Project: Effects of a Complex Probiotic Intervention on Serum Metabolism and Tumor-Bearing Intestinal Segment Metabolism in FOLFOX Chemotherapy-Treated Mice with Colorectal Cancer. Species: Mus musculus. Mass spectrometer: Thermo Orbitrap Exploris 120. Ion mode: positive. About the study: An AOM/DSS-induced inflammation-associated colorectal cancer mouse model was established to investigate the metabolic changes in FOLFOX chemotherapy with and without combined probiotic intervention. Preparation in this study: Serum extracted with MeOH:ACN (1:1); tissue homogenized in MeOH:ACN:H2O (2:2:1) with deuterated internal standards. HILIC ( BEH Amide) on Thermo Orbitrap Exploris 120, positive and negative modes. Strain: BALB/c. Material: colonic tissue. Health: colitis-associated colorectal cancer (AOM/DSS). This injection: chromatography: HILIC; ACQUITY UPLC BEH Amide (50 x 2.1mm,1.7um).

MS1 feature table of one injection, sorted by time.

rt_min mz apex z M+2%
4.41 399.145 8.7e5 1 -
4.41 223.075 3.3e5 - -
4.41 351.662 2.1e5 - -
4.42 271.152 1.3e6 2 -
4.42 243.026 9.3e5 1 -
4.42 170.058 7.9e5 - -
4.42 305.001 7.1e5 - -
4.42 225.016 7.0e5 - -
4.42 298.993 6.5e5 - -
4.42 208.118 5.4e5 - -
4.42 845.400 5.4e5 2 -
4.42 320.975 5.1e5 - -
4.42 853.914 4.4e5 - -
4.42 205.118 3.4e5 - -
4.42 588.788 3.3e5 2 -
4.42 207.005 3.1e5 - -
4.42 127.039 2.9e5 - -
4.42 586.825 2.0e5 2 -
4.43 261.037 1.2e6 1 -
4.43 419.225 1.0e6 1 -
4.43 278.063 7.0e5 - -
4.43 521.067 5.5e5 - -
4.43 543.049 4.2e5 - -
4.43 402.979 4.1e5 - -
4.43 142.948 3.7e5 - -
4.43 489.231 2.5e5 2 -
4.44 567.281 4.0e5 - -
4.44 664.173 2.9e5 - -
4.44 676.698 2.5e5 3 -
4.44 158.922 2.1e5 - -
4.46 235.071 1.0e6 1 -
4.47 584.133 1.5e6 - -
4.47 293.098 1.2e6 1 -
4.47 235.092 1.1e6 - -
4.47 518.269 3.9e5 1 -
4.47 424.038 3.6e5 - -
4.47 314.668 2.6e5 - -
4.48 402.056 8.5e5 1 -
4.48 244.165 6.3e5 1 -
4.48 433.216 5.8e5 1 -
4.48 315.203 2.9e5 - -
4.48 386.222 2.3e5 - -
4.49 233.149 2.0e6 1 -
4.49 185.990 2.7e5 - -
4.49 201.964 2.3e5 - -
4.50 305.027 1.3e6 1 -
4.50 338.076 1.2e6 1 -
4.50 389.132 4.3e5 - -
4.50 387.089 3.3e5 - -
4.51 164.008 1.5e6 - -
4.51 302.164 9.2e5 2 -
4.51 498.254 3.8e5 2 -
4.51 179.982 3.7e5 - -
4.51 446.047 3.5e5 - -
4.51 375.098 2.9e5 - -
4.51 543.075 2.9e5 - -
4.52 424.065 8.1e5 - -
4.52 220.004 4.7e5 - -
4.52 565.937 2.8e5 - -
4.52 283.967 2.7e5 - -
4.52 327.009 2.4e5 - -
4.52 304.161 2.3e5 - -
4.52 422.978 2.2e5 - -
4.54 605.310 1.2e6 2 -
4.54 299.970 2.5e5 - -
4.54 1019.261 2.2e5 - -
4.54 1018.977 2.0e5 - -
4.55 350.067 2.8e6 1 -
4.55 368.077 4.3e5 - -
4.55 478.920 4.3e5 3 -
4.55 556.138 3.7e5 - -
4.55 392.114 3.2e5 - -
4.55 841.415 2.9e5 - -
4.55 174.112 2.8e5 - -
4.55 580.991 2.8e5 3 -
4.55 405.209 2.2e5 - -
4.55 173.128 2.1e5 - -
4.55 374.103 2.0e5 - -
4.56 464.081 2.6e5 - -
4.57 635.141 1.0e6 1 -
4.57 754.179 6.2e5 1 -
4.57 307.083 4.4e5 2 -
4.57 669.079 3.8e5 1 46
4.57 509.606 3.2e5 - -
4.57 651.115 2.7e5 - -
4.58 763.907 5.3e5 - -
4.58 681.048 4.8e5 3 -
4.58 601.335 2.7e5 - -
4.58 1019.118 2.7e5 - -
4.58 457.761 2.2e5 - -
4.59 463.588 1.5e6 3 -
4.59 671.044 7.7e5 3 -
4.59 415.135 3.8e5 - -
4.59 98.985 2.8e5 - -
4.60 893.793 1.0e6 - -
4.60 273.174 2.9e5 - -
4.61 754.911 1.1e6 - -
4.61 325.092 8.9e5 - -
4.61 754.660 8.8e5 - -
4.61 347.074 7.4e5 - -
